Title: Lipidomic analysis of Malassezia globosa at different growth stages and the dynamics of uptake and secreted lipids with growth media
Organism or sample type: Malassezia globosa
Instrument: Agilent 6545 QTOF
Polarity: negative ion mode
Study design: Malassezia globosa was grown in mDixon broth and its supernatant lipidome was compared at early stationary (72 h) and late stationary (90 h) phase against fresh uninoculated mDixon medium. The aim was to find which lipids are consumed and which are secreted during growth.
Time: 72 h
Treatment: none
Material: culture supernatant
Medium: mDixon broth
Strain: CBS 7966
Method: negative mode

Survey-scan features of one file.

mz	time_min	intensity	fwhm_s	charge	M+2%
202.003	25.48	9.4e2	2	-	-
255.233	25.49	9.4e2	4	-	-
315.076	25.51	1.0e3	3	-	-
128.999	25.52	1.9e3	10	-	-
305.102	25.52	1.3e3	3	-	-
1036.994	25.52	1.1e3	13	-	-
203.000	25.52	1.1e3	14	-	-
289.109	25.53	9.3e2	5	-	-
157.015	25.55	1.3e3	3	-	-
112.006	25.55	1.0e3	2	-	-
114.005	25.56	1.5e3	5	-	-
200.059	25.56	1.2e3	10	-	-
129.976	25.56	1.1e3	2	-	-
203.017	25.56	9.8e2	6	-	-
1647.985	25.58	1.1e3	21	-	-
160.009	25.59	9.5e2	2	-	-
217.052	25.60	1.1e3	12	-	-
134.865	25.63	2.1e3	8	-	-
457.299	25.63	1.7e3	6	-	-
147.009	25.64	1.3e3	4	-	-
217.055	25.64	1.1e3	3	-	-
305.105	25.66	1.1e3	11	-	-
136.862	25.66	9.4e2	7	-	-
415.314	25.67	1.3e3	3	-	-
113.989	25.71	9.2e2	3	-	-
102.061	25.71	1.0e3	2	-	-
303.056	25.72	9.5e2	6	-	-
132.013	25.73	1.5e3	7	-	-
203.001	25.77	1.5e3	4	-	-
147.009	25.79	1.2e3	5	-	-
297.245	25.81	1.1e3	3	-	-
520.910	25.82	9.4e2	4	-	-
1647.992	25.83	1.0e3	5	1	-
272.984	25.85	1.2e3	4	-	-
165.001	25.85	1.2e3	9	-	-
128.001	25.86	1.5e3	3	-	-
488.314	25.88	1.1e3	6	-	-
187.004	25.89	1.6e3	2	-	-
217.053	25.89	1.2e3	12	-	-
166.041	25.89	9.9e2	3	-	-
107.012	25.89	9.9e2	4	-	-
415.313	25.90	1.5e3	11	-	-
315.076	25.90	9.8e2	9	-	-
131.052	25.91	1.3e3	5	-	-
206.001	25.93	9.7e2	2	-	-
113.003	25.93	1.4e3	23	-	-
161.063	25.95	9.6e2	2	-	-
173.061	25.96	1.1e3	5	-	-
128.999	25.96	1.7e3	5	-	-
102.957	26.01	1.6e3	2	-	-
358.983	26.01	9.3e2	2	-	-
217.054	26.03	1.1e3	4	-	-
129.021	26.04	9.8e2	5	-	-
166.042	26.04	1.0e3	6	-	-
255.234	26.05	1.4e3	2	-	-
113.005	26.05	1.2e3	2	-	-
459.314	26.07	1.3e3	5	-	-
289.058	26.09	1.3e3	8	-	-
284.269	26.09	1.0e3	2	-	-
169.834	26.11	1.1e3	4	-	-
264.055	26.11	1.1e3	5	-	-
180.973	26.12	1.4e3	2	-	-
200.060	26.13	1.2e3	4	-	-
242.177	26.14	1.3e3	2	-	-
203.000	26.14	1.1e3	10	-	-
187.003	26.14	1.2e3	3	-	-
219.064	26.17	1.0e3	4	-	-
129.003	26.18	1.1e3	4	-	-
272.984	26.19	1.4e3	7	-	-
224.029	26.19	1.3e3	5	-	-
177.002	26.20	1.6e3	5	-	-
116.928	26.20	1.0e3	3	-	-
129.975	26.21	1.1e3	4	-	-
157.015	26.23	1.1e3	13	-	-
134.894	26.23	1.1e3	4	-	-
217.054	26.24	1.1e3	11	-	-
305.103	26.24	9.5e2	3	-	-
415.315	26.27	1.5e3	16	-	-
143.901	26.27	9.6e2	10	-	-
271.988	26.27	9.4e2	5	-	-
128.998	26.28	2.1e3	10	-	-
165.001	26.29	1.2e3	3	-	-
414.310	26.30	1.0e3	5	-	-
567.384	26.30	9.5e2	3	-	-
358.981	26.32	1.2e3	6	-	-
415.307	26.35	2.3e3	4	-	-
415.314	26.37	1.4e3	4	-	-
588.898	26.38	9.7e2	9	-	-
104.954	26.38	9.4e2	9	-	-
371.067	26.38	9.3e2	5	-	-
357.986	26.39	1.0e3	5	-	-
149.009	26.41	1.8e3	6	-	-
202.999	26.41	1.1e3	8	-	-
179.055	26.41	9.7e2	3	-	-
415.322	26.43	1.3e3	4	-	-
129.001	26.43	1.1e3	3	-	-
166.041	26.43	1.0e3	5	-	-
113.002	26.44	1.2e3	5	-	-
157.012	26.44	9.4e2	2	-	-
384.935	26.47	1.6e3	9	-	-
